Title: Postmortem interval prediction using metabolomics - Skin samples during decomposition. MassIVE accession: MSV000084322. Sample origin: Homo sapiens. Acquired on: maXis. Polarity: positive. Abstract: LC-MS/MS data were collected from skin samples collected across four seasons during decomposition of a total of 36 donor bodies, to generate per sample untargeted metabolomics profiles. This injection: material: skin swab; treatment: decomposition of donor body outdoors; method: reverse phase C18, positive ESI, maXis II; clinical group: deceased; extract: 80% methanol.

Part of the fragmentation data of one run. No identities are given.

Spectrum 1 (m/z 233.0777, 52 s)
m/z (Th): 99.0414, 114.9533, 128.8573, 151.9648, 211.0262, 217.1624, 222.0663
rel_int: 830, 277, 277, 906, 999, 922, 277

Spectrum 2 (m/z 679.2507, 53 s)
m/z (Th): 292.9911, 315.1334, 337.0915, 338.0782, 338.1067, 344.1318, 344.1604, 363.1861, 365.0316, 365.0582, 365.1312, 366.0642, 366.0974, 366.1329, 367.1389, 391.0956, 445.2398
rel_int: 49, 44, 607, 109, 154, 50, 44, 44, 88, 199, 999, 60, 83, 276, 75, 52, 52

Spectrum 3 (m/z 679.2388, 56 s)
m/z (Th): 229.0789, 238.0238, 337.0092, 337.0943, 338.1064, 338.1505, 365.0196, 365.1356, 366.1421, 367.1567, 393.0110, 487.3061
rel_int: 47, 40, 53, 315, 105, 43, 40, 999, 105, 44, 47, 53

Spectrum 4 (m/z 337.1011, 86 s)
m/z (Th): 183.1059, 337.1006
rel_int: 114, 999

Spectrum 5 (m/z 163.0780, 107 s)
m/z (Th): 105.0284, 131.0816, 163.0753
rel_int: 195, 42, 999

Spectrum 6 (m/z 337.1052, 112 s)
m/z (Th): 151.0720, 179.0070, 200.8625, 242.2101, 274.8354, 309.1222, 313.2136, 313.9986, 318.1580, 325.0270
rel_int: 627, 373, 269, 865, 269, 224, 999, 164, 910, 269

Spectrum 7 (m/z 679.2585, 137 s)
m/z (Th): 275.0936, 337.1021, 338.1194, 339.1078, 344.1631, 357.1155, 365.1337, 366.1287, 367.0462, 402.0960
rel_int: 47, 482, 73, 41, 73, 49, 999, 156, 43, 54

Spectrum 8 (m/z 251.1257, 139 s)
m/z (Th): 129.1033, 136.8477, 208.0940, 210.0709, 229.2357, 233.1747, 236.2667, 236.8385, 251.1260
rel_int: 48, 51, 110, 31, 51, 108, 37, 62, 999

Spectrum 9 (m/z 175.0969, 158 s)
m/z (Th): 111.0871, 114.1503, 157.0838, 157.2056, 175.0937
rel_int: 149, 195, 504, 60, 999

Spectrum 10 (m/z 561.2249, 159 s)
m/z (Th): 99.0414, 171.0673, 194.9701, 195.0087, 195.0418, 208.0972, 212.9464, 213.0394, 225.0235, 231.0203, 231.0573, 232.0547, 248.9963, 249.0664, 254.0705, 302.0883, 325.1135, 337.0966, 353.0869, 387.1326, 387.4080, 405.0998, 405.1310, 405.1677, 406.1558, 527.0801, 527.1271, 527.1644
rel_int: 77, 46, 53, 63, 66, 51, 83, 70, 49, 62, 43, 48, 42, 216, 43, 48, 52, 154, 90, 999, 47, 64, 48, 91, 45, 46, 82, 55

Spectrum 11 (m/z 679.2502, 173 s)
m/z (Th): 253.1346, 337.1057, 338.0936, 338.1104, 365.0676, 365.1289, 366.0964, 366.1395, 397.1196
rel_int: 40, 548, 46, 52, 84, 999, 65, 179, 44

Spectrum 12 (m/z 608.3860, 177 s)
m/z (Th): 89.0655, 133.0608, 133.0848, 151.0648, 177.0805, 177.1100, 222.1425, 231.0828, 235.0686, 265.0776, 266.1456, 267.1048, 267.1557, 268.1650, 277.0625, 337.1005, 365.0872, 365.1344, 367.1740, 368.1842, 385.9783, 439.0672, 475.1796, 588.1633, 591.3659, 605.2286, 606.1505, 608.3941
rel_int: 118, 96, 104, 85, 75, 96, 93, 75, 99, 85, 69, 177, 999, 126, 90, 94, 105, 264, 70, 70, 96, 82, 104, 69, 283, 72, 82, 512

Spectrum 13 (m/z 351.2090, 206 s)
m/z (Th): 105.0326, 109.0956, 173.0495, 175.0965, 183.1040, 193.1141, 212.0744, 217.1131, 219.1109, 229.0715, 229.1279, 232.0831, 237.0648, 251.0983, 252.1281, 265.1564, 273.1063, 285.1013, 316.1702, 318.0759, 319.0853, 332.2280, 333.2082, 335.1983, 345.1953, 349.1498, 349.1755, 349.2360
rel_int: 999, 467, 280, 388, 517, 345, 388, 575, 381, 395, 273, 330, 309, 330, 359, 330, 467, 338, 388, 338, 295, 381, 445, 388, 532, 445, 280, 280

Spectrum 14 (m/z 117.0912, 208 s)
m/z (Th): 75.0070, 89.0602, 117.0931
rel_int: 50, 101, 999

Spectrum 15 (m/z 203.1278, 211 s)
m/z (Th): 98.0636, 121.0798, 121.1056, 122.1017, 130.0101, 136.9560, 139.1117, 149.0890, 167.0722, 184.1451, 185.0976, 185.1196, 203.1251
rel_int: 123, 151, 115, 188, 47, 117, 261, 154, 123, 156, 133, 102, 999

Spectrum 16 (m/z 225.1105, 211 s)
m/z (Th): 99.0108, 99.0434, 105.0677, 109.9129, 111.0878, 126.0303, 133.0743, 133.1024, 137.0988, 145.1019, 157.8270, 161.0973, 179.0066, 180.1009, 189.0944, 197.1793, 203.0329, 207.1336, 225.1071
rel_int: 73, 66, 35, 16, 83, 26, 47, 95, 57, 76, 26, 76, 55, 86, 175, 102, 80, 53, 999

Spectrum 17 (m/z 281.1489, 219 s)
m/z (Th): 95.0482, 97.0922, 101.0158, 123.1130, 135.1234, 143.1015, 147.0404, 147.0677, 149.1328, 153.0371, 162.0660, 163.0643, 165.0920, 171.1352, 185.1316, 194.0595, 195.2030, 222.1210, 236.1625, 241.2112, 244.0776, 263.0890, 263.1213, 265.2525, 275.1484, 279.1634, 279.2394, 281.1522
rel_int: 276, 179, 296, 183, 154, 235, 219, 183, 248, 240, 313, 211, 256, 240, 199, 171, 240, 158, 166, 162, 211, 219, 215, 175, 207, 199, 240, 999

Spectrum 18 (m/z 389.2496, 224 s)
m/z (Th): 103.0492, 149.0563, 149.0956, 160.0569, 167.0824, 195.0860, 201.0564, 204.0934, 213.1244, 215.0128, 219.1537, 221.1024, 230.1861, 231.0761, 233.0787, 235.0871, 247.0541, 285.0667, 307.1002, 319.1145, 337.1042, 352.0602, 353.2343, 357.1197, 369.1263, 373.1862, 387.2304, 389.2497
rel_int: 109, 90, 86, 90, 105, 77, 110, 94, 85, 66, 132, 64, 68, 144, 74, 107, 85, 94, 68, 96, 171, 81, 193, 66, 131, 182, 66, 999

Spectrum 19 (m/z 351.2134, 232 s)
m/z (Th): 149.1914, 189.0965, 192.0493, 195.0433, 214.0349, 220.0585, 229.0796, 246.1613, 259.1695, 269.1468, 287.1208, 287.8954, 289.1768, 295.2433, 306.1720, 316.1943, 331.1370, 333.2046, 333.2610, 334.1931, 348.4218, 349.1767, 351.2114
rel_int: 14, 31, 52, 32, 38, 23, 31, 21, 50, 32, 34, 16, 24, 28, 35, 26, 41, 57, 30, 85, 33, 49, 999

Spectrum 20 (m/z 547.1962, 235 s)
m/z (Th): 233.0802, 234.0718, 325.1197, 335.1920, 337.1047, 338.1102, 339.1089
rel_int: 251, 69, 48, 50, 999, 202, 63

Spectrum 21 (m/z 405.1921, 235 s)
m/z (Th): 89.0631, 97.0670, 107.0866, 120.0733, 149.0927, 156.0745, 163.0032, 163.0744, 164.9833, 187.0653, 189.1168, 199.1190, 207.0987, 211.1082, 227.1283, 244.1323, 245.1393, 267.0502, 269.1024, 269.1363, 270.0928, 361.1943, 365.1695, 387.1976, 387.2369, 388.1251, 403.1791, 403.2636
rel_int: 225, 268, 171, 167, 420, 249, 284, 645, 225, 194, 194, 467, 214, 167, 179, 249, 474, 155, 284, 999, 159, 222, 163, 268, 206, 198, 373, 183

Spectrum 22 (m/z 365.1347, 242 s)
m/z (Th): 99.0398, 105.0330, 135.0773, 148.0909, 164.0694, 171.0317, 171.1010, 191.1113, 207.1017, 223.0200, 237.1764, 244.0853, 251.1987, 258.0923, 273.7037, 289.1854, 295.0394, 296.1017, 311.1126, 313.1822, 317.0475, 323.0391, 331.1569, 341.0380, 345.1388, 349.2303, 363.2132
rel_int: 733, 720, 226, 599, 760, 506, 280, 826, 653, 706, 706, 293, 466, 999, 240, 626, 493, 773, 546, 466, 546, 386, 573, 453, 466, 373, 613

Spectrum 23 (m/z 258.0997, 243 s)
m/z (Th): 105.0315, 106.0372, 107.0272, 121.0520, 160.9910, 161.9892, 163.0417, 163.0773, 164.0785, 165.0643, 173.0350, 178.9800, 179.0005, 191.0644, 193.1151, 197.0111, 198.0158, 211.0352, 214.9611, 215.0170, 216.0217, 228.9940, 229.0274, 234.1170, 239.1326, 240.1317, 241.1240, 255.0251
rel_int: 556, 88, 149, 69, 353, 93, 76, 722, 999, 114, 87, 90, 159, 76, 106, 460, 88, 73, 78, 634, 113, 90, 73, 69, 71, 251, 92, 92

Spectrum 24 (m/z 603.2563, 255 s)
m/z (Th): 149.0567, 161.1362, 169.0919, 173.0519, 176.1023, 177.0881, 193.1324, 200.0797, 221.1085, 233.0916, 259.1159, 261.0782, 261.1147, 262.1103, 266.1333, 287.1479, 291.1518, 363.0976, 363.1759, 365.0404, 365.1335, 366.1351, 369.1549, 408.0629, 413.1162, 415.2067, 462.1773, 549.1121
rel_int: 68, 45, 51, 56, 125, 61, 53, 54, 49, 61, 50, 127, 387, 60, 62, 49, 58, 52, 53, 63, 999, 180, 48, 62, 48, 47, 58, 46

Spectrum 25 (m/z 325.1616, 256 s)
m/z (Th): 99.0302, 99.0440, 105.0330, 143.0714, 149.0594, 150.0665, 157.0370, 161.0943, 163.0726, 165.0914, 196.0833, 205.1184, 211.1089, 226.0075, 232.9888, 239.1282, 243.0601, 267.1569, 277.1280, 277.1606, 285.2465, 285.2774, 291.1806, 295.0654, 307.1620, 307.2353, 309.0797, 323.1853
rel_int: 81, 222, 141, 324, 999, 216, 54, 201, 294, 123, 306, 123, 207, 153, 135, 165, 114, 81, 135, 102, 75, 174, 165, 105, 105, 111, 60, 231

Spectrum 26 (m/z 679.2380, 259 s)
m/z (Th): 201.1295, 271.1569, 337.1019, 338.1136, 365.1329, 366.1322, 393.2407, 449.8097
rel_int: 53, 43, 648, 138, 999, 240, 48, 48

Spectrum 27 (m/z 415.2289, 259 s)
m/z (Th): 79.0552, 97.0699, 97.0924, 129.0596, 193.0860, 209.0536, 209.0645, 216.0589, 217.1129, 217.1458, 222.1462, 227.0697, 235.1364, 236.1203, 239.0836, 245.1434, 261.1047, 262.0896, 262.1083, 273.0406, 287.1151, 295.1372, 296.2736, 301.2229, 333.1681, 339.1660, 395.2216, 413.1721
rel_int: 148, 115, 92, 94, 177, 88, 97, 99, 141, 99, 166, 94, 173, 96, 110, 133, 999, 105, 200, 97, 88, 130, 128, 96, 88, 94, 90, 242

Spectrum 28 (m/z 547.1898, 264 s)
m/z (Th): 168.0520, 184.9212, 207.0224, 233.0137, 233.0728, 237.0799, 247.0811, 275.1901, 289.1315, 293.2298, 307.1808, 337.0336, 337.1032, 338.1005, 393.1790, 485.2046, 527.3048, 544.2737
rel_int: 45, 40, 40, 42, 128, 53, 41, 42, 43, 41, 43, 136, 999, 156, 48, 46, 55, 42

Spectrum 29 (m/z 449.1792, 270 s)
m/z (Th): 95.0835, 97.0998, 107.0727, 143.1157, 163.0609, 227.1269, 241.1488, 243.1428, 245.1295, 257.1015, 259.1073, 259.1545, 261.0974, 264.0800, 265.1229, 333.0905, 334.0927, 334.3448, 341.1485, 353.2155, 354.0953, 359.1192, 391.2152, 397.1682, 409.0741, 427.9813, 429.2589, 449.1766
rel_int: 45, 44, 41, 37, 38, 59, 81, 43, 75, 36, 51, 63, 39, 46, 42, 198, 76, 55, 36, 45, 36, 45, 56, 40, 39, 51, 61, 999

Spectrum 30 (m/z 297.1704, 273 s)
m/z (Th): 92.0604, 93.0614, 99.0836, 105.0337, 131.0816, 141.0931, 149.0347, 157.1238, 163.0763, 164.0851, 171.1221, 172.1245, 189.0972, 196.1304, 233.0597, 236.0018, 239.2382, 241.1947, 257.2513, 261.1995, 278.1869, 279.2301, 280.1927, 285.0586, 295.2035
rel_int: 140, 207, 524, 168, 163, 175, 116, 126, 999, 95, 161, 144, 230, 151, 56, 102, 133, 114, 259, 91, 82, 151, 121, 116, 93

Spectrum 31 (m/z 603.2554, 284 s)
m/z (Th): 185.1382, 209.1203, 232.1230, 243.1006, 249.0685, 261.1083, 263.1234, 282.1313, 288.0765, 288.1360, 333.1598, 341.1272, 349.1673, 361.1947, 365.0292, 365.1295, 366.1349, 367.1039, 367.1362, 380.2004, 393.1954, 409.1603, 467.2084, 486.1649, 527.2471, 568.3247, 569.1575, 601.3738
rel_int: 83, 57, 85, 73, 61, 192, 125, 68, 84, 60, 78, 66, 73, 58, 96, 999, 204, 95, 144, 58, 64, 69, 68, 60, 87, 60, 70, 60

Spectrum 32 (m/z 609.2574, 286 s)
m/z (Th): 227.1581, 234.1578, 257.0602, 263.1772, 267.1632, 281.0759, 295.0791, 305.0868, 337.1063, 339.2343, 349.1357, 353.1554, 365.1399, 366.1371, 369.1738, 369.1942, 370.1479, 381.1883, 385.0478, 400.1355, 429.1988, 489.1914, 549.1481, 549.1931, 549.2514, 593.3700, 600.3234, 607.1908
rel_int: 194, 159, 144, 139, 150, 159, 254, 170, 428, 205, 144, 144, 999, 225, 179, 173, 144, 150, 225, 144, 159, 211, 219, 413, 332, 150, 165, 271

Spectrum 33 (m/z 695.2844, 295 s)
m/z (Th): 87.0471, 91.0525, 122.0195, 133.0678, 157.1101, 169.1031, 173.1018, 199.1288, 208.1070, 223.0618, 253.1554, 254.1695, 335.1601, 353.2064, 367.1741, 371.2248, 380.2408, 381.1760, 575.2212, 575.2819, 576.2371, 625.3546, 635.1843, 635.2610, 636.2748, 637.2727, 661.3087, 695.2935
rel_int: 52, 59, 47, 72, 47, 53, 59, 49, 61, 51, 128, 53, 97, 61, 49, 63, 49, 49, 176, 85, 91, 50, 53, 282, 57, 65, 58, 999

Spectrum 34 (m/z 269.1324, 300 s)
m/z (Th): 95.0780, 109.0964, 112.1217, 131.0821, 159.1192, 165.0244, 171.0624, 171.1236, 211.0947, 221.1987, 233.1549, 233.2236, 250.7817, 251.0963, 251.1182, 251.1543, 251.1892, 252.1495, 253.1856, 263.0851, 267.1566, 269.1342
rel_int: 202, 178, 206, 174, 178, 73, 243, 138, 239, 230, 202, 150, 73, 109, 146, 170, 162, 158, 251, 166, 142, 999

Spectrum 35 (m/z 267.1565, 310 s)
m/z (Th): 98.9784, 102.0685, 111.0790, 130.0106, 164.1137, 164.9927, 167.0884, 195.0685, 239.9674, 249.1953, 249.2406, 251.1280, 251.1947, 251.2664
rel_int: 481, 228, 228, 228, 392, 266, 923, 734, 456, 506, 999, 721, 506, 228

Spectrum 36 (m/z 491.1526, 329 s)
m/z (Th): 105.0353, 107.0833, 111.1166, 149.0208, 149.0600, 160.9923, 178.9996, 197.0099, 249.0401, 263.1656, 267.0524, 270.1417, 285.0525, 293.2195, 311.1748, 325.0342, 334.0966, 335.1049, 353.0779, 371.0846, 372.0916, 389.0892, 450.2092, 475.0505, 475.1004, 476.0873, 476.1253, 477.1074
rel_int: 246, 55, 44, 94, 315, 279, 81, 55, 100, 46, 107, 49, 53, 45, 51, 45, 999, 55, 53, 172, 64, 117, 47, 143, 370, 47, 76, 47

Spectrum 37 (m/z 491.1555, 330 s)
m/z (Th): 105.0354, 106.0202, 106.0391, 113.0900, 149.0396, 149.0624, 150.0688, 159.1091, 160.9886, 187.1039, 190.0940, 197.0111, 233.1452, 249.0445, 267.0576, 285.0658, 286.0683, 298.1167, 315.1414, 323.0784, 334.0968, 334.1772, 337.1783, 371.0742, 389.0665, 389.0993, 475.1022, 489.2497
rel_int: 359, 65, 92, 70, 83, 280, 116, 63, 147, 85, 72, 215, 75, 63, 169, 107, 62, 95, 65, 68, 999, 65, 82, 197, 72, 110, 309, 76

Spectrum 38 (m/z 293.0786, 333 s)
m/z (Th): 95.0516, 105.0336, 149.0464, 157.0786, 163.1041, 186.1147, 191.1430, 208.1689, 211.1247, 223.0240, 244.1502, 247.2049, 277.2073, 291.1955, 293.0773
rel_int: 54, 38, 77, 25, 38, 43, 42, 37, 35, 22, 15, 32, 17, 40, 999

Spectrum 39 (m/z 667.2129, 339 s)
m/z (Th): 105.0266, 171.1052, 197.0203, 211.0656, 212.0622, 215.0570, 229.0778, 233.0709, 234.0829, 247.0834, 335.1930, 337.1059, 337.2499, 338.1120, 338.1773, 351.0426, 351.1940, 353.0950, 353.2322, 355.0825, 369.1912, 371.2144, 390.1516, 427.2719, 511.1583, 525.1778, 665.3556, 665.4070
rel_int: 131, 126, 106, 124, 124, 197, 139, 268, 106, 246, 119, 999, 106, 280, 121, 103, 112, 212, 270, 124, 199, 217, 109, 121, 217, 233, 134, 114

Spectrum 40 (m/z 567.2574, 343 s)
m/z (Th): 88.0531, 134.0508, 159.1152, 177.0875, 187.0311, 251.1274, 251.1572, 253.1200, 254.0525, 265.1410, 282.1410, 295.2227, 323.1101, 337.1036, 337.2417, 338.0910, 339.1069, 340.1704, 340.1957, 349.1586, 353.2166, 359.1426, 366.1397, 429.1612, 509.2437, 533.3525, 536.3156, 564.4060
rel_int: 143, 83, 86, 88, 77, 189, 86, 76, 74, 83, 132, 74, 129, 999, 88, 250, 76, 134, 81, 88, 178, 106, 104, 83, 85, 100, 77, 86

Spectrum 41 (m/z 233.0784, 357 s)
m/z (Th): 105.0106, 105.0331, 106.0342, 160.9781, 161.9847, 164.9711, 164.9850, 171.8888, 179.0018, 179.1155, 197.0079, 215.0230, 215.2153, 215.2594, 215.9287, 216.0158, 218.0593, 233.0797
rel_int: 82, 615, 62, 57, 42, 45, 62, 30, 143, 83, 223, 553, 33, 32, 48, 53, 95, 999

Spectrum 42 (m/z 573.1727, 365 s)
m/z (Th): 159.1017, 163.0675, 189.0430, 227.0667, 233.0797, 233.1572, 234.0482, 234.1437, 269.0396, 271.1321, 273.1427, 273.1679, 277.1568, 309.0763, 323.1567, 326.1907, 337.1070, 337.2177, 355.2899, 365.1316, 366.1311, 372.2075, 382.0900, 384.1947, 397.0392, 553.3416, 558.4572, 573.1641
rel_int: 62, 132, 69, 55, 87, 57, 53, 48, 59, 55, 80, 64, 93, 63, 48, 59, 54, 49, 52, 619, 151, 67, 49, 59, 55, 88, 48, 999

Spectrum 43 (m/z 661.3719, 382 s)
m/z (Th): 133.0845, 165.0907, 177.1119, 291.2274, 365.0684, 365.1362, 366.1343, 367.1446, 659.3997, 661.3776
rel_int: 84, 52, 47, 55, 85, 999, 177, 55, 47, 63

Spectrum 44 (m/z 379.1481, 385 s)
m/z (Th): 89.0602, 93.0672, 111.1226, 173.1069, 175.1535, 186.1431, 195.1047, 240.1656, 261.2154, 263.1653, 279.2032, 299.2419, 319.1839, 319.2223, 319.3079, 320.2318, 331.0652, 351.1849, 353.2036, 354.2105, 359.2285, 363.3129, 371.1964, 372.2235, 377.1849, 377.2634, 377.3032, 379.1470
rel_int: 40, 34, 55, 41, 45, 40, 34, 51, 31, 39, 43, 34, 27, 23, 51, 25, 40, 40, 49, 25, 31, 78, 35, 37, 36, 45, 38, 999

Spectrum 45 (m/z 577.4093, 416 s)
m/z (Th): 337.1026, 365.1376, 397.2505, 397.3446, 398.3473, 399.3546, 415.3595, 575.3275, 575.4083, 577.4127
rel_int: 78, 98, 61, 999, 274, 43, 80, 77, 972, 204

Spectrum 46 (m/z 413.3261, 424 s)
m/z (Th): 97.1038, 105.0711, 145.1082, 158.1031, 169.1058, 177.0885, 179.1673, 193.1140, 201.1585, 202.1629, 233.0757, 239.2420, 242.1842, 249.2370, 257.2214, 260.2190, 263.2213, 273.2603, 275.2766, 286.0653, 313.2711, 359.1630, 371.1856, 394.3736, 395.3232, 395.3724, 396.3540, 413.3205
rel_int: 64, 82, 42, 37, 47, 53, 60, 80, 68, 48, 47, 39, 37, 43, 47, 48, 49, 40, 47, 56, 43, 57, 54, 79, 41, 130, 56, 999

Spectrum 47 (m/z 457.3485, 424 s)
m/z (Th): 107.0676, 121.0595, 123.1118, 125.1305, 143.0768, 147.1149, 171.1199, 172.1085, 175.1520, 216.9500, 217.1354, 221.1409, 227.1693, 241.1895, 245.1947, 245.2294, 249.2150, 269.0622, 299.1875, 311.2298, 325.2334, 325.2915, 345.2426, 400.3597, 437.3271, 438.2591, 455.3566, 457.3549
rel_int: 59, 51, 49, 58, 78, 49, 55, 58, 82, 51, 65, 48, 53, 57, 58, 103, 65, 82, 55, 54, 52, 76, 57, 54, 53, 51, 62, 999

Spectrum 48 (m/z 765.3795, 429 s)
m/z (Th): 108.0843, 161.1186, 177.1124, 227.1223, 235.1118, 266.1923, 293.1726, 307.2139, 315.1202, 337.1060, 338.1096, 360.1964, 393.2031, 438.1975, 449.2633, 451.1601, 451.1871, 451.2008, 451.2642, 452.2276, 452.2744, 453.2780, 465.3237, 509.2597, 511.2597, 591.5052, 602.4152, 733.4573
rel_int: 63, 48, 58, 58, 49, 45, 42, 43, 55, 526, 121, 53, 55, 43, 49, 58, 65, 77, 999, 85, 270, 85, 53, 48, 52, 56, 58, 49

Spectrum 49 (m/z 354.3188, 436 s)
m/z (Th): 79.0219, 109.1196, 114.9670, 149.1279, 153.1757, 163.1471, 165.0950, 167.1078, 176.1365, 177.0044, 203.0876, 213.1541, 238.1949, 281.2432, 289.2830, 291.0922, 295.2987, 313.2938, 317.2869, 319.3009, 331.3022, 332.2972, 333.3031, 337.2883, 339.2716, 341.1483, 352.2256, 354.3214
rel_int: 166, 210, 298, 241, 228, 223, 241, 245, 202, 175, 184, 298, 259, 162, 158, 158, 232, 158, 193, 162, 386, 364, 311, 166, 280, 166, 215, 999

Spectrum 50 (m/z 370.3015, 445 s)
m/z (Th): 75.9842, 113.0562, 125.1333, 131.0779, 144.0849, 211.0948, 232.0675, 245.0629, 295.2248, 298.0628, 305.3223, 325.1531, 333.8750, 353.2027, 368.1360, 368.2701, 368.4371, 370.3026
rel_int: 68, 165, 237, 192, 188, 214, 173, 68, 105, 41, 68, 214, 71, 169, 161, 53, 203, 999

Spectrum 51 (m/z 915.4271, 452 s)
m/z (Th): 109.0108, 217.1091, 239.2026, 243.1750, 251.0407, 259.0163, 275.0201, 309.2739, 313.2835, 315.0790, 383.1917, 384.1733, 395.2042, 404.2259, 499.2481, 543.3042, 575.3071, 576.3083, 601.1786, 601.2352, 601.3044, 602.2248, 602.3099, 603.3166, 605.3189, 617.2995, 696.4483, 912.5417
rel_int: 68, 71, 68, 72, 61, 103, 61, 225, 65, 73, 108, 74, 89, 74, 149, 66, 255, 64, 95, 89, 999, 79, 428, 68, 70, 70, 70, 65
